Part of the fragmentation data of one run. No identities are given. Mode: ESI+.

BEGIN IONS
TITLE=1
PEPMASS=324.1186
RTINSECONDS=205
135.081 54
171.135 40
202.110 100
243.214 39
273.063 83
279.051 62
279.190 50
290.179 67
299.892 49
302.024 49
311.970 46
END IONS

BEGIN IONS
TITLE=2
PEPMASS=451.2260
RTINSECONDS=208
98.982 9
111.044 29
129.057 12
155.073 20
155.873 5
169.090 5
173.080 100
199.099 19
217.108 48
218.119 9
219.138 10
227.028 9
235.100 9
235.120 9
244.083 15
253.073 9
254.965 10
261.138 27
282.158 6
305.007 8
323.174 8
332.999 7
337.012 8
345.155 16
347.024 16
349.002 5
359.926 6
364.187 8
373.068 7
379.003 5
389.171 19
412.025 7
429.023 5
433.203 99
434.212 46
435.726 6
END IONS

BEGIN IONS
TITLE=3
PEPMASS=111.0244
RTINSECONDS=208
79.003 57
87.003 100
88.022 59
88.091 14
99.132 29
100.014 79
END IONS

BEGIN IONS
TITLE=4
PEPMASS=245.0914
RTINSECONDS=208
116.948 24
119.086 42
158.993 22
174.016 30
177.003 58
183.114 29
187.092 33
197.058 25
206.010 10
211.131 39
224.031 100
225.112 30
232.027 22
233.021 69
234.976 43
END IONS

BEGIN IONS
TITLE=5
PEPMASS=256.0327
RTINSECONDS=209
88.114 95
93.956 67
116.974 97
153.068 79
181.059 67
197.014 90
199.166 82
206.015 68
208.885 88
215.094 65
231.933 27
234.025 100
237.912 54
238.944 69
239.048 63
244.016 78
245.092 44
246.082 65
END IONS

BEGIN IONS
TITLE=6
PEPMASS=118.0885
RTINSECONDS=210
118.089 100
118.119 17
END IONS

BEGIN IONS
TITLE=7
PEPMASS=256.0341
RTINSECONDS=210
113.967 40
119.088 45
127.967 57
141.092 68
149.985 55
174.013 43
181.068 92
189.069 26
191.039 20
191.214 57
197.122 52
202.067 27
215.001 37
215.027 74
217.104 29
219.131 25
225.024 58
233.030 49
233.124 10
233.899 29
239.162 53
242.066 52
244.016 53
245.018 100
246.023 24
250.073 11
END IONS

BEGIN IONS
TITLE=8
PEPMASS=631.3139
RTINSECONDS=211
186.125 26
195.115 16
202.110 9
227.172 25
240.248 15
253.218 14
260.027 27
260.082 28
260.116 88
261.015 21
277.101 32
310.172 12
355.057 36
357.060 19
377.034 15
386.181 13
386.973 19
392.177 22
392.222 23
400.237 26
407.206 17
411.021 12
455.260 12
456.118 6
472.132 8
475.943 23
494.258 13
496.213 19
511.254 14
525.391 8
548.958 14
568.847 11
612.214 12
615.238 14
625.816 18
631.310 100
END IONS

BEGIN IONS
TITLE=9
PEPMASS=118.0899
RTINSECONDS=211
116.970 5
118.086 100
118.123 37
END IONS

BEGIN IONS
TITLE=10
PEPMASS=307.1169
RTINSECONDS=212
76.042 8
91.059 15
109.062 9
111.094 7
115.038 7
126.036 8
128.053 24
145.076 8
154.028 4
156.097 10
157.096 7
160.072 4
172.044 30
184.952 2
187.089 6
189.067 44
251.014 6
285.044 5
288.154 6
289.085 7
290.136 9
307.113 100
END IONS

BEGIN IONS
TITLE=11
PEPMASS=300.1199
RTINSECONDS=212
81.074 13
131.051 11
155.069 6
183.036 9
184.044 14
185.046 7
191.076 13
191.177 5
192.087 10
197.113 10
255.060 10
263.049 10
263.151 21
281.246 3
294.868 11
298.144 8
298.165 5
300.121 100
END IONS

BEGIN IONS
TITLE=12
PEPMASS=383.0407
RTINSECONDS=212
110.075 25
153.004 17
156.024 12
172.095 10
181.063 18
202.117 24
215.073 26
227.089 34
233.090 26
243.084 23
245.092 51
246.109 28
247.098 23
251.002 13
257.092 35
258.065 16
261.024 100
272.079 24
272.998 20
273.095 39
274.127 17
301.009 14
305.027 26
313.047 18
318.861 24
322.095 13
328.992 26
346.028 16
347.019 39
347.205 20
355.059 27
360.148 24
362.022 18
363.773 23
367.069 11
375.038 19
END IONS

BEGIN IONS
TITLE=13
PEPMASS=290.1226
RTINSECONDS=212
92.065 14
132.102 11
137.076 6
154.131 12
194.130 6
197.064 17
198.064 11
223.179 12
256.095 12
256.135 9
256.171 6
259.082 5
271.090 12
288.206 14
290.120 100
END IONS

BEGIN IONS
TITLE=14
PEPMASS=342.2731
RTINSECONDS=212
123.115 62
132.098 50
137.103 50
165.050 100
183.108 32
184.053 74
185.136 62
203.124 86
204.944 81
224.039 34
255.151 47
263.142 53
287.207 92
331.033 82
338.073 33
END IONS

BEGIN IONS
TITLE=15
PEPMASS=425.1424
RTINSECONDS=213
89.071 3
104.041 3
114.037 7
143.096 3
148.058 8
160.044 100
161.044 7
174.035 3
176.071 8
189.065 7
200.040 5
203.081 4
216.062 6
217.063 16
218.148 4
220.044 14
246.163 4
248.082 4
266.104 20
290.065 3
293.073 5
300.059 3
317.103 7
335.108 25
336.115 7
354.974 3
355.064 5
407.106 3
411.183 3
END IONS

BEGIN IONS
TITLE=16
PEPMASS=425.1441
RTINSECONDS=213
116.073 6
148.059 4
160.044 100
161.053 11
162.039 4
176.070 5
200.038 3
202.032 5
217.065 20
220.047 12
266.104 10
307.106 4
335.106 16
336.108 10
337.101 5
384.039 3
425.138 70
END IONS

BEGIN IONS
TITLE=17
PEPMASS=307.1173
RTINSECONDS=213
81.073 7
91.056 29
102.042 11
113.061 15
114.039 26
123.121 10
128.054 48
143.066 9
155.034 9
156.088 6
160.073 10
172.044 100
180.981 10
187.087 27
187.122 10
188.084 10
188.136 11
189.068 90
190.067 18
191.060 7
196.991 6
231.146 9
243.084 6
245.181 8
246.091 5
261.105 7
263.121 20
267.032 8
278.140 6
289.107 6
289.161 8
291.196 5
301.886 11
305.118 10
END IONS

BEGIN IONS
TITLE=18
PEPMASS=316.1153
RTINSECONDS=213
143.992 5
153.191 9
166.014 11
182.117 7
183.032 7
186.066 11
188.067 12
190.068 10
195.099 5
201.045 94
202.039 7
203.062 9
219.055 12
220.058 7
243.057 100
244.050 12
245.079 4
271.049 51
271.179 7
271.991 5
272.064 10
279.229 7
280.262 5
297.141 9
298.121 6
END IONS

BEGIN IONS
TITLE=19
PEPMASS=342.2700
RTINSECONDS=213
97.067 15
137.063 19
177.128 14
181.106 8
194.203 4
320.062 14
325.270 17
334.938 14
342.267 100
END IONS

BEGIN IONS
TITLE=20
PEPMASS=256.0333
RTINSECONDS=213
89.058 29
111.062 51
115.973 100
118.968 37
174.025 41
183.021 42
185.088 54
187.020 62
187.165 48
202.081 44
202.960 38
218.073 31
226.087 26
233.931 39
239.269 23
243.022 42
251.911 30
254.068 36
END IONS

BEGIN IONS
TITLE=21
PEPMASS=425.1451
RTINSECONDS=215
95.090 4
114.043 7
116.069 3
120.084 6
128.076 4
140.142 4
144.032 3
148.069 5
156.099 4
160.044 100
161.040 13
162.029 4
172.045 8
176.071 10
190.084 4
192.041 4
194.079 5
202.035 6
202.109 8
217.066 30
218.053 4
220.042 31
255.111 3
265.795 4
266.102 12
267.109 4
273.084 4
283.159 4
290.066 4
317.089 3
335.111 32
336.110 6
420.043 3
425.141 86
END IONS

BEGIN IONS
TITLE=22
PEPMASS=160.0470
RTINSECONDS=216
114.042 25
124.963 16
133.060 4
142.016 12
143.111 20
148.975 20
160.047 100
END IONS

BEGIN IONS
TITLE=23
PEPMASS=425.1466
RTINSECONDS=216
114.039 12
116.069 6
146.037 4
148.056 5
160.042 100
161.048 7
162.046 10
173.050 4
176.076 5
177.079 4
185.089 5
202.033 6
204.086 8
217.068 25
220.041 23
227.092 7
233.074 7
266.104 18
266.193 4
271.088 4
289.104 6
291.083 6
317.034 4
317.101 5
318.091 6
335.101 13
336.109 5
347.037 6
352.815 5
355.079 4
383.040 9
392.069 6
404.082 4
405.769 6
407.152 5
423.150 7
END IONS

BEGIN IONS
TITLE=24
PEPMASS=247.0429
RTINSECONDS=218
119.916 18
121.913 19
152.964 32
153.089 21
167.995 36
174.011 12
197.009 43
197.062 25
206.016 52
215.018 100
220.101 25
225.029 37
227.080 21
228.098 24
233.033 84
234.034 35
236.040 27
END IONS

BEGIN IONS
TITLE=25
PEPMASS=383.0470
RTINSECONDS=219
107.049 16
152.999 19
154.990 25
180.107 18
181.074 21
189.074 15
195.106 17
219.094 17
220.999 19
235.014 21
243.084 15
244.081 18
257.096 22
261.026 100
262.024 27
263.022 16
271.065 17
272.089 19
274.086 25
274.109 17
275.108 20
283.040 19
285.039 24
303.020 17
303.061 20
311.040 23
334.024 18
336.029 19
344.027 28
345.063 21
355.067 86
356.078 22
358.002 26
359.141 17
365.043 19
375.908 16
END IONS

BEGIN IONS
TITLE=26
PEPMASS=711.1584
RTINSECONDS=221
160.047 5
173.113 4
176.074 7
177.084 5
181.075 4
182.027 19
192.081 4
198.050 28
199.064 8
231.086 5
253.127 5
261.020 14
262.029 5
279.033 4
285.101 4
289.006 7
315.012 4
318.060 4
335.111 16
355.065 20
356.057 8
357.091 100
358.086 16
358.318 5
373.059 8
374.058 6
375.059 10
375.179 5
429.037 4
449.196 5
453.089 5
485.262 5
541.070 5
542.590 4
630.311 4
699.152 7
END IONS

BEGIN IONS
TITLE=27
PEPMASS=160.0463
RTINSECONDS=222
98.057 2
113.970 2
114.039 43
115.041 6
117.074 2
160.044 100
END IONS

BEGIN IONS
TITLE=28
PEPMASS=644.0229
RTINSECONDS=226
86.098 38
120.085 60
129.068 30
141.070 38
189.092 63
195.088 50
217.167 63
237.116 52
264.085 56
266.158 54
270.104 44
277.137 37
341.226 53
354.047 38
355.061 40
364.768 32
387.141 51
426.185 40
427.198 40
449.759 51
488.279 74
490.970 45
513.272 69
522.105 38
525.966 38
531.071 48
531.255 34
563.346 48
572.934 64
577.751 40
579.318 40
583.818 65
587.617 53
603.942 42
615.608 100
629.180 46
END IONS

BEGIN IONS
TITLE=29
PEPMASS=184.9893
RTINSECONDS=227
88.932 24
90.948 23
95.087 26
114.959 41
115.965 10
116.973 34
132.967 39
133.975 25
142.002 5
143.960 53
160.969 37
161.977 100
163.111 51
163.966 34
167.140 24
172.072 23
179.978 17
181.972 31
END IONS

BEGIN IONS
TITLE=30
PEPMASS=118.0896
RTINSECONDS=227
114.958 8
115.967 10
118.087 100
END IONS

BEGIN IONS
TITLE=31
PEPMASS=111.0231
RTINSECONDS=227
89.002 22
90.981 23
97.015 82
99.012 64
100.014 100
END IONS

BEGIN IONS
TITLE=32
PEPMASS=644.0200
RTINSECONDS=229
159.108 68
162.987 76
169.130 87
185.104 80
224.120 57
327.040 60
348.721 88
363.130 14
386.477 89
402.686 75
409.215 63
427.181 94
433.675 53
441.830 100
555.227 46
565.680 67
END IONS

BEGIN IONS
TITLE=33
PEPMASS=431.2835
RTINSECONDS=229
107.070 9
138.089 14
176.066 8
178.168 9
179.994 9
187.014 7
217.063 8
220.171 9
221.174 17
250.042 6
265.164 10
282.908 5
289.092 4
325.216 100
326.217 18
369.237 46
370.233 16
371.107 10
371.778 7
405.752 8
416.245 5
429.180 5
431.286 34
END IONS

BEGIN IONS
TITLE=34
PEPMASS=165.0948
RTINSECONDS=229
100.955 17
105.074 19
121.105 39
147.955 16
165.093 100
END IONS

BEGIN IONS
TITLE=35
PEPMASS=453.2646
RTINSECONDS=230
123.041 77
180.135 75
216.967 13
239.050 100
268.081 20
291.192 74
327.912 69
336.813 66
360.995 55
398.739 32
438.227 26
END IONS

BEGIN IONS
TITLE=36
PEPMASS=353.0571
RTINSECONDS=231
114.040 32
147.086 24
160.078 29
171.119 37
174.062 100
197.065 30
251.052 29
255.074 24
257.095 28
261.018 26
268.931 29
271.071 91
272.091 26
287.072 19
309.119 50
315.972 8
317.134 35
347.925 28
351.177 25
351.214 29
END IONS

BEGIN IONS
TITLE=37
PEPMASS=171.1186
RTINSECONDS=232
91.052 25
129.073 29
130.961 10
143.083 9
146.982 13
148.977 11
153.120 11
171.120 100
END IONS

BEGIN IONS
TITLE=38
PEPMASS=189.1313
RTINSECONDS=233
79.057 8
83.089 7
86.101 5
91.056 19
92.061 4
93.070 4
105.070 4
105.077 4
107.051 100
107.911 4
108.055 4
125.050 4
129.074 6
130.088 5
143.084 5
144.987 9
155.976 5
167.959 4
171.118 35
171.173 4
172.121 6
END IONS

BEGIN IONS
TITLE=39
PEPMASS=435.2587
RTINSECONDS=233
111.068 14
117.981 14
143.089 17
160.043 17
169.092 18
171.034 7
228.089 20
229.122 100
230.130 14
234.184 11
279.160 11
333.772 16
337.093 10
402.218 7
430.804 10
END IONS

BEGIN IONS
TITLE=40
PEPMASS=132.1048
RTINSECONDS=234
86.097 100
98.945 35
109.023 38
110.055 11
111.024 32
113.963 32
114.957 46
132.102 60
END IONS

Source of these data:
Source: Homo sapiens
Acquired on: maXis
Study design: Cultures of human cells and their media were analysed by LC-MS on a maXis instrument.
Preparation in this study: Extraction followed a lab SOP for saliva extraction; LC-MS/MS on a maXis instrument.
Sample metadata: method: maXis; material: cell culture
Title: Human cell cultures
Accession: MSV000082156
